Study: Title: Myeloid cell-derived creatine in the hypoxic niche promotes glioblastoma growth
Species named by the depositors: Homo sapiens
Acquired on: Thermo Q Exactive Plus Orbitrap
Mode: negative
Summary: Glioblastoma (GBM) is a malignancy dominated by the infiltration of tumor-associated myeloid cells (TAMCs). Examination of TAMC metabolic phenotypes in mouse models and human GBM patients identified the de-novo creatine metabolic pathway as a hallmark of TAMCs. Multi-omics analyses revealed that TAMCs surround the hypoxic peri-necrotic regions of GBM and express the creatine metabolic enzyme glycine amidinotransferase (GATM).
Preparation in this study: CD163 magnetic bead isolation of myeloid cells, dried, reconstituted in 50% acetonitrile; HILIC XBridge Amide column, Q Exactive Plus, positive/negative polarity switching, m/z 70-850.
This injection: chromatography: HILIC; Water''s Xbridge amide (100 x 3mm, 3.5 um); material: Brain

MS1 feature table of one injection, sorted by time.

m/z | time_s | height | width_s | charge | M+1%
212.936 | 1107 | 5.1e4 | 16 | - | -
174.962 | 1107 | 4.7e4 | 22 | - | -
98.974 | 1108 | 8.1e4 | 16 | - | -
300.067 | 1108 | 7.9e4 | 37 | - | -
208.940 | 1108 | 6.0e4 | 14 | - | -
171.139 | 1108 | 5.5e4 | 16 | - | -
202.072 | 1108 | 3.8e4 | 18 | - | -
130.051 | 1110 | 2.3e5 | 37 | - | -
194.082 | 1110 | 4.8e4 | 37 | - | -
134.018 | 1110 | 4.2e4 | 27 | - | -
116.043 | 1112 | 4.9e4 | 10 | - | -
286.104 | 1112 | 4.8e4 | 18 | - | -
187.134 | 1112 | 4.4e4 | 18 | - | -
269.248 | 1112 | 4.1e4 | 18 | - | -
114.056 | 1114 | 2.9e6 | 8 | - | -
303.049 | 1114 | 4.8e4 | 12 | - | -
109.004 | 1116 | 3.3e6 | 18 | - | -
60.020 | 1116 | 8.0e4 | 41 | - | -
210.939 | 1116 | 7.4e4 | 110 | - | -
89.002 | 1116 | 6.7e4 | 18 | - | -
119.000 | 1116 | 6.6e4 | 29 | - | -
194.988 | 1116 | 6.0e4 | 18 | - | -
271.041 | 1116 | 5.8e4 | 71 | - | -
142.996 | 1118 | 6.2e4 | 18 | - | -
147.066 | 1118 | 4.6e4 | 16 | - | -
203.029 | 1120 | 7.3e4 | 26 | - | -
164.962 | 1120 | 3.6e4 | 14 | - | -
74.025 | 1122 | 2.1e6 | 20 | - | -
61.988 | 1122 | 1.8e6 | 20 | - | -
98.967 | 1122 | 1.5e6 | 20 | - | -
238.981 | 1122 | 5.5e4 | 8 | - | -
96.976 | 1122 | 4.7e4 | 8 | - | -
177.981 | 1122 | 3.7e4 | 20 | - | -
92.928 | 1124 | 3.9e4 | 14 | - | -
180.060 | 1126 | 3.8e4 | 8 | - | -
112.985 | 1128 | 2.6e6 | 14 | - | -
105.019 | 1130 | 2.3e6 | 14 | - | -
137.036 | 1130 | 1.1e6 | 213 | - | -
167.023 | 1130 | 9.4e4 | 47 | - | -
290.906 | 1130 | 6.2e4 | 75 | - | -
105.960 | 1136 | 3.2e5 | 217 | - | -
